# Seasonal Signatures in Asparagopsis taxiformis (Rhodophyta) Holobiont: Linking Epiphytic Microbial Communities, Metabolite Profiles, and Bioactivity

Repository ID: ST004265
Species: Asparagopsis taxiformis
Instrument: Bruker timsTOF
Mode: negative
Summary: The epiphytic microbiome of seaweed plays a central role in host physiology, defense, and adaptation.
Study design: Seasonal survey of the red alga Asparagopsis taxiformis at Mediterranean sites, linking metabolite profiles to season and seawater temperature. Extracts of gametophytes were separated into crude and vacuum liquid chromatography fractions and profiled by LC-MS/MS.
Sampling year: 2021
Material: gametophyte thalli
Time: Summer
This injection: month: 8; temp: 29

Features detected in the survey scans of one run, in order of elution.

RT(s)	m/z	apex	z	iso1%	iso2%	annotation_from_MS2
496	666.059	4.8e3	-	-	-
497	205.160	1.9e5	1	15	1
499	281.249	2.1e4	1	21	-
499	443.141	3.3e3	-	-	-
500	253.217	1.7e5	1	17	-
502	291.197	2.0e4	1	20	-
504	341.270	7.0e3	1	24	-
507	303.233	1.3e4	1	24	-
508	241.217	1.9e5	1	16	1
508	506.325	9.4e3	1	27	-
511	429.247	4.9e3	-	-	-
512	279.233	1.2e5	1	19	-
512	353.306	4.4e4	1	25	-
512	525.343	3.8e3	1	33	-
514	433.332	6.4e3	1	34	-
515	532.341	9.0e3	-	-	-	LPE 22:2, C27H52NO7P [M-H]-
515	343.268	3.4e3	-	-	-
518	301.217	2.1e4	1	26	-
521	439.306	1.3e4	1	25	-
522	465.224	3.8e3	-	-	-
524	271.228	5.0e3	-	-	-
524	622.238	4.3e3	-	-	-
525	267.233	2.6e4	1	18	-
525	351.291	2.2e4	1	22	-
525	352.322	1.6e4	-	-	-
525	412.343	1.2e4	-	-	-
525	484.305	7.6e3	-	-	-
525	477.303	5.6e3	-	-	-
525	655.444	3.7e3	-	-	-
527	669.457	1.5e4	1	48	-
527	465.305	6.4e3	-	-	-
527	645.413	5.5e3	-	-	-
527	609.436	4.1e3	-	-	-
529	672.292	4.2e3	1	31	-
529	341.270	3.7e3	-	-	-
530	350.306	5.1e3	-	-	-
530	428.338	3.6e3	-	-	-
531	447.348	2.0e4	1	32	-
533	534.302	6.4e3	-	-	-
536	377.305	1.2e4	-	-	-
536	479.320	8.0e3	-	-	-
536	658.277	4.0e3	1	31	-
538	255.233	2.7e6	1	17	2
538	585.528	3.6e4	1	41	11
538	236.916	1.6e4	-	-	-
538	561.437	7.4e3	-	-	-
538	323.221	5.7e3	-	-	-
538	313.192	5.3e3	-	-	-
538	729.624	5.2e3	1	61	-
538	337.236	4.8e3	-	-	-
538	295.226	4.6e3	-	-	-
538	663.504	4.5e3	-	-	-
538	355.212	3.7e3	-	-	-
538	411.258	3.5e3	-	-	-
538	525.211	3.4e3	-	-	-
539	467.231	6.1e3	-	-	-
539	491.320	3.9e3	-	-	-
541	785.450	3.0e4	1	43	-
541	355.322	1.5e4	1	24	-
543	445.239	3.7e4	1	29	-
543	667.409	1.3e4	-	-	-
543	590.445	9.6e3	1	37	-
545	443.242	8.5e4	-	-	-
545	855.492	4.1e3	1	43	-
547	493.335	4.2e4	1	37	-
547	303.233	4.0e4	1	23	-
547	651.447	3.7e4	1	40	-
547	637.431	1.2e4	1	42	-
547	627.402	8.0e3	1	42	31
547	811.465	3.8e3	-	-	-
549	281.248	1.3e6	1	19	2
549	815.587	5.2e3	-	-	-
551	655.421	8.5e4	1	46	10
551	691.397	4.5e4	1	45	40	C39H60ClO8-
551	611.543	1.9e4	1	43	14
551	588.430	1.3e4	-	-	-
551	447.236	5.8e3	-	-	-
552	461.363	3.7e4	1	33	-
552	444.244	2.5e4	-	-	-
552	295.264	1.1e4	1	19	-
554	649.431	1.4e4	-	-	-
554	787.466	1.1e4	1	52	-
554	604.461	9.0e3	1	37	-
554	563.398	3.8e3	-	-	-
556	695.311	1.9e4	-	-	-
556	409.264	1.4e4	-	-	-
556	681.296	8.3e3	-	-	-
558	737.451	1.5e5	1	40	14
558	270.252	4.6e4	-	-	-
558	607.424	1.7e4	1	36	-
558	590.445	9.7e3	-	-	-
560	415.306	1.2e4	-	-	-
562	764.469	1.3e4	-	-	-
562	971.405	3.3e3	-	-	-
564	813.481	1.2e5	1	48	16	SQDG 34:4, C43H74O12S [M-H]-
564	410.266	3.5e3	-	-	-
566	269.249	2.5e5	-	-	-
566	407.265	1.3e5	1	29	-
566	599.544	6.0e3	1	55	-
566	602.445	5.8e3	1	39	-
